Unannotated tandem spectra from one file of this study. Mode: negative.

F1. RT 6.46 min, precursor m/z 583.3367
61.9884 <100>; 202.0788 <12>; 506.3241 <5>; 583.3368 <65>

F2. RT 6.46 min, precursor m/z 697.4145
697.4117 <100>

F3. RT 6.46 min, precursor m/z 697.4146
697.4147 <100>

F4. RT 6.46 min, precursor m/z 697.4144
697.4144 <100>

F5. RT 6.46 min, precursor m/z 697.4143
202.0788 <14>; 697.4125 <100>

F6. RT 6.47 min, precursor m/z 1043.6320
1043.6321 <100>

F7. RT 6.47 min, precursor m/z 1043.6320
152.9959 <50>; 435.2515 <27>; 522.2838 <100>; 523.2867 <7>;
1043.6320 <7>

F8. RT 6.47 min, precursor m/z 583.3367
61.9885 <100>; 281.2485 <3>; 506.3256 <5>; 583.3371 <66>

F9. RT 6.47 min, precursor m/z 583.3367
61.9884 <100>; 202.0788 <10>; 506.3246 <5>; 583.3364 <68>

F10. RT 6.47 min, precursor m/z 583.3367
61.9884 <100>; 281.2486 <3>; 506.3248 <5>; 583.3365 <53>

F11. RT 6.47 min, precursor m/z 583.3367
61.9885 <100>; 202.0788 <8>; 506.3250 <6>; 583.3373 <61>

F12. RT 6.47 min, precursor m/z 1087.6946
152.9959 <4>; 168.0432 <4>; 224.0693 <6>; 281.2486 <79>;
282.2519 <4>; 506.3252 <100>; 507.3320 <5>; 566.3461 <15>

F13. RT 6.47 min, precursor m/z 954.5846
152.9959 <89>; 171.0063 <4>; 202.0788 <3>; 433.2359 <100>;
434.2393 <5>; 954.5844 <44>

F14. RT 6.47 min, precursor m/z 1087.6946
224.0695 <7>; 281.2489 <74>; 282.2520 <3>; 506.3258 <100>;
507.3323 <6>; 566.3470 <89>; 567.3498 <6>; 1087.6957 <12>

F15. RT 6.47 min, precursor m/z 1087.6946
224.0693 <8>; 281.2487 <76>; 282.2519 <4>; 506.3253 <100>;
507.3335 <5>; 566.3464 <99>; 567.3492 <5>; 1087.6953 <12>

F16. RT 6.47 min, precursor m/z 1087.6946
566.3466 <100>; 567.3499 <29>; 568.3525 <6>; 583.3367 <6>;
1087.6946 <11>

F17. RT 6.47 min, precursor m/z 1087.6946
224.0690 <8>; 281.2484 <75>; 282.2515 <3>; 506.3250 <100>;
507.3318 <6>; 566.3461 <92>; 567.3486 <6>; 1087.6938 <12>

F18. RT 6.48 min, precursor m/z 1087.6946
224.0695 <8>; 281.2490 <75>; 282.2523 <3>; 506.3259 <100>;
507.3333 <6>; 566.3472 <99>; 567.3499 <6>; 1027.6750 <3>;
1087.6963 <15>

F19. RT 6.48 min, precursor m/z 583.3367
566.3466 <100>; 567.3499 <31>; 568.3524 <6>; 583.3367 <8>

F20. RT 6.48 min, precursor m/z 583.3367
61.9885 <100>; 202.0788 <4>

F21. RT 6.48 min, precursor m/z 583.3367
61.9885 <100>; 202.0788 <5>

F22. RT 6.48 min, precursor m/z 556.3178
556.3179 <100>

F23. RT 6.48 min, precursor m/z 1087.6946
152.9960 <4>; 168.0433 <4>; 202.0788 <3>; 224.0695 <6>;
281.2489 <80>; 282.2520 <3>; 506.3256 <100>; 507.3332 <5>;
566.3466 <16>

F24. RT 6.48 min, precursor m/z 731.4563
202.0788 <100>; 498.2937 <97>

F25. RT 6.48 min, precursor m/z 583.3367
61.9884 <100>; 202.0788 <7>; 506.3250 <6>; 583.3367 <61>

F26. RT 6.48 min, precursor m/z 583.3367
61.9884 <100>; 202.0788 <9>; 506.3261 <6>; 583.3365 <64>

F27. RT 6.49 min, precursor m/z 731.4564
731.4564 <100>

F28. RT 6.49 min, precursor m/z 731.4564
202.0788 <5>; 498.2932 <9>; 668.4601 <7>; 731.4565 <100>

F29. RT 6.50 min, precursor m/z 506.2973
61.9884 <16>; 78.9590 <4>; 224.0692 <8>; 281.2487 <100>

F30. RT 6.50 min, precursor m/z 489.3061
489.3065 <100>
